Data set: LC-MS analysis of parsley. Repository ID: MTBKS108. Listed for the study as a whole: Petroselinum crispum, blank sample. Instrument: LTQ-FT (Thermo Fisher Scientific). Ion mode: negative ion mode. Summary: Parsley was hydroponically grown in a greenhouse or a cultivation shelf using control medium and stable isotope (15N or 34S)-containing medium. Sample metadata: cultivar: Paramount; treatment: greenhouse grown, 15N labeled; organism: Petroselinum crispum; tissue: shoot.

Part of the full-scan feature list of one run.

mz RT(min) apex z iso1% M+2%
717.261 41.95 2.1e5 - - -
523.218 41.95 1.9e5 - - -
371.098 42.01 4.7e5 1 17 3
679.152 42.01 1.7e5 1 34 -
511.239 42.01 1.7e5 1 22 -
609.146 42.07 7.4e5 1 30 7
517.157 42.15 1.2e6 1 25 6
509.224 42.22 8.7e5 1 25 -
463.219 42.22 5.9e5 1 21 -
377.182 42.29 2.6e5 1 19 -
545.225 42.29 1.6e5 1 29 -
523.204 42.36 2.3e5 1 31 -
469.136 42.36 1.7e5 - - -
505.193 42.43 4.2e5 1 23 -
749.230 42.43 4.1e5 1 38 -
459.188 42.43 2.2e5 - - -
597.183 42.48 1.5e6 1 30 8
785.288 42.48 1.5e6 1 40 -
789.317 42.48 4.7e5 1 35 -
779.334 42.48 2.4e5 1 35 -
849.301 42.48 2.3e5 1 39 -
659.219 42.48 2.0e5 1 31 -
827.258 42.48 1.9e5 1 38 -
923.282 42.52 1.4e6 1 48 17
741.262 42.52 2.4e5 1 43 -
373.187 42.52 1.7e5 1 22 -
743.277 42.57 2.7e6 1 36 11
787.302 42.57 7.1e5 1 36 -
651.193 42.61 1.6e7 1 33 9
325.093 42.61 1.1e7 1 16 3
915.276 42.61 3.9e5 1 45 20
845.347 42.61 1.7e5 1 39 -
1069.376 42.61 1.5e5 1 52 -
589.178 42.61 1.5e5 1 31 -
977.291 42.65 2.8e5 1 50 18
769.219 42.65 2.2e5 1 42 -
738.196 42.69 1.5e5 1 30 -
799.302 42.73 3.6e5 1 41 11
933.230 42.73 3.4e5 1 48 -
797.287 42.73 3.2e5 1 40 -
781.271 42.73 2.6e5 1 47 -
791.335 42.77 2.7e5 1 39 13
607.131 42.77 2.3e5 1 27 8
829.351 42.81 1.2e6 1 42 14
737.193 42.81 3.9e5 - - -
549.255 42.90 1.1e6 1 27 6
915.352 42.90 3.9e5 1 47 -
503.250 42.90 3.6e5 1 28 -
593.209 42.90 3.5e5 1 26 -
371.135 42.96 2.4e5 1 17 -
695.218 42.96 1.6e5 1 36 -
533.263 42.96 1.6e5 1 27 -
337.093 42.96 1.5e5 1 15 -
411.094 43.01 1.1e6 1 19 4
367.104 43.01 6.6e5 1 17 -
823.194 43.01 4.8e5 1 40 13
545.152 43.01 3.3e5 1 25 -
511.240 43.13 7.6e5 1 25 5
873.303 43.13 6.3e5 1 42 -
465.234 43.13 3.7e5 1 20 -
877.333 43.13 3.6e5 1 41 -
959.341 43.13 3.1e5 - - -
681.131 43.13 2.3e5 1 31 -
547.240 43.20 1.4e6 1 28 -
507.208 43.20 1.3e6 1 25 -
461.203 43.20 6.6e5 1 24 -
1009.451 43.20 3.4e5 1 51 19
725.194 43.20 2.5e5 1 36 -
579.136 43.32 1.8e5 1 31 -
587.198 43.40 3.2e5 1 27 -
697.366 43.40 3.0e5 1 34 -
609.146 43.40 2.5e5 1 28 6
565.193 43.45 1.9e6 1 29 -
589.177 43.45 1.1e6 1 28 -
549.255 43.45 6.7e5 1 26 -
761.251 43.45 4.5e5 1 36 -
385.114 43.45 4.1e5 1 21 -
591.193 43.45 3.8e5 1 26 -
503.250 43.45 2.3e5 1 30 -
383.135 43.45 1.5e5 - - -
545.188 43.45 1.5e5 1 23 -
1109.370 43.50 2.6e5 1 56 -
905.308 43.50 1.5e5 - - -
641.302 43.56 3.2e5 1 32 -
501.238 43.64 3.3e5 1 26 -
643.224 43.64 2.0e5 1 34 -
469.135 43.71 2.3e6 1 24 5
939.277 43.71 4.2e5 1 47 15
521.202 43.71 1.6e5 1 27 -
859.417 43.78 2.2e5 1 37 16
577.290 43.78 2.2e5 1 33 -
857.403 43.78 1.8e5 1 46 -
609.147 43.85 1.7e5 - - -
695.350 43.92 3.1e5 1 37 -
741.188 43.92 2.7e5 - - -
695.181 43.92 2.2e5 1 31 -
547.240 44.15 1.1e6 1 27 -
497.167 44.22 5.7e5 1 27 -
697.365 44.22 2.6e5 1 33 9
565.193 44.29 2.7e5 1 30 -
311.113 44.29 2.5e5 1 16 -
465.271 44.38 2.9e5 1 25 -
579.135 44.45 3.7e5 1 30 -
545.263 44.45 2.2e5 - - -
621.316 44.53 2.0e5 1 31 -
431.156 44.60 5.1e5 1 21 -
347.117 44.60 3.8e5 1 16 3
375.166 44.60 2.5e5 1 17 -
695.146 44.78 1.8e5 1 30 -
441.234 44.78 1.5e5 1 25 -
1019.455 44.78 1.5e5 1 49 -
675.177 44.83 1.3e6 1 31 8
373.187 44.83 2.4e5 1 19 -
383.135 44.83 1.9e5 1 21 -
785.193 44.96 8.3e5 1 39 11
509.224 44.96 2.4e5 1 26 -
679.148 44.96 2.1e5 1 33 12
603.155 44.96 1.8e5 1 28 9
549.255 45.03 2.6e6 1 28 6
503.250 45.03 1.0e6 1 27 -
921.435 45.03 3.2e5 1 50 -
687.214 45.03 1.8e5 - - -
615.193 45.09 2.7e5 1 29 -
811.193 45.16 4.9e5 - - -
503.177 45.16 3.0e5 1 23 -
457.172 45.16 2.2e5 1 19 -
371.171 45.16 1.7e5 1 16 -
431.099 45.26 3.2e5 - - -
487.182 45.26 2.7e5 1 24 -
629.173 45.26 1.8e5 1 27 -
1017.442 45.26 1.5e5 1 54 -
815.204 45.33 6.8e5 1 44 13
395.192 45.33 5.9e5 1 17 -
781.227 45.33 4.1e5 1 42 13
441.198 45.33 4.0e5 - - -
845.213 45.33 2.6e5 1 45 -
1019.456 45.33 1.9e5 - - -
699.380 45.33 1.6e5 1 32 -
693.130 45.39 8.7e5 1 35 -
547.168 45.39 3.8e5 1 26 -
565.156 45.39 3.6e5 1 28 -
501.162 45.39 2.3e5 1 21 -
375.166 45.39 2.2e5 1 17 -
812.197 45.39 2.0e5 1 79 23
649.141 45.39 1.7e5 - - -
567.339 45.47 1.8e5 - - -
387.167 45.53 1.4e6 1 19 3
863.318 45.58 1.3e6 1 45 15
431.156 45.58 3.0e5 - - -
433.172 45.58 2.6e5 1 23 -
843.256 45.62 4.7e6 1 41 13
1275.419 45.62 1.9e5 1 63 -
823.195 45.67 4.6e6 1 40 13
901.299 45.67 3.7e6 1 46 15
411.094 45.67 3.1e6 1 21 4
1313.398 45.67 2.6e5 1 60 28
695.147 45.67 2.4e5 1 33 -
1255.358 45.67 2.3e5 1 58 -
1107.248 45.67 2.2e5 1 55 -
881.235 45.71 1.2e7 1 43 14
367.104 45.71 2.6e6 1 19 3
1293.337 45.71 3.6e5 1 58 -
665.136 45.71 3.5e5 1 31 -
1135.278 45.71 2.7e5 1 52 -
1077.232 45.71 2.4e5 1 50 -
615.194 45.71 1.7e5 - - -
469.135 45.74 1.4e7 1 25 5
939.277 45.74 9.8e6 1 46 15
1351.378 45.74 3.2e5 1 63 -
887.320 45.79 2.2e5 1 48 -
829.278 45.79 1.6e5 1 35 -
1033.281 45.84 3.3e6 1 53 21
975.240 45.84 2.6e6 1 48 17
1080.788 45.89 2.4e5 2 67 -
1051.765 45.89 2.3e5 1 25 -
1363.359 45.89 2.2e5 - - -
1333.336 45.89 2.0e5 2 110 -
798.212 45.89 1.6e5 2 74 -
769.190 45.89 1.6e5 2 78 -
1410.860 45.98 3.7e5 1 23 -
995.301 46.03 1.5e6 1 50 17
1409.360 46.08 5.8e5 2 141 -
863.316 46.08 2.3e5 1 42 -
669.239 46.08 2.0e5 1 38 -
1127.286 46.12 2.7e6 1 65 20
1127.788 46.12 1.2e6 2 140 -
1173.290 46.12 4.7e5 1 61 23
845.213 46.18 1.2e6 2 88 -
509.224 46.18 3.5e5 1 24 -
1411.360 46.18 1.9e5 - - -
463.219 46.18 1.6e5 - - -
563.141 46.24 7.0e6 1 29 7
609.146 46.24 2.9e6 1 29 8
465.198 46.24 2.8e5 1 22 -
1029.346 46.24 2.3e5 - - -
991.272 46.38 1.4e6 1 49 16
487.182 46.38 1.8e5 1 25 -
383.135 46.44 9.0e5 1 20 -
855.257 46.44 7.0e5 1 41 -
427.125 46.44 1.9e5 - - -
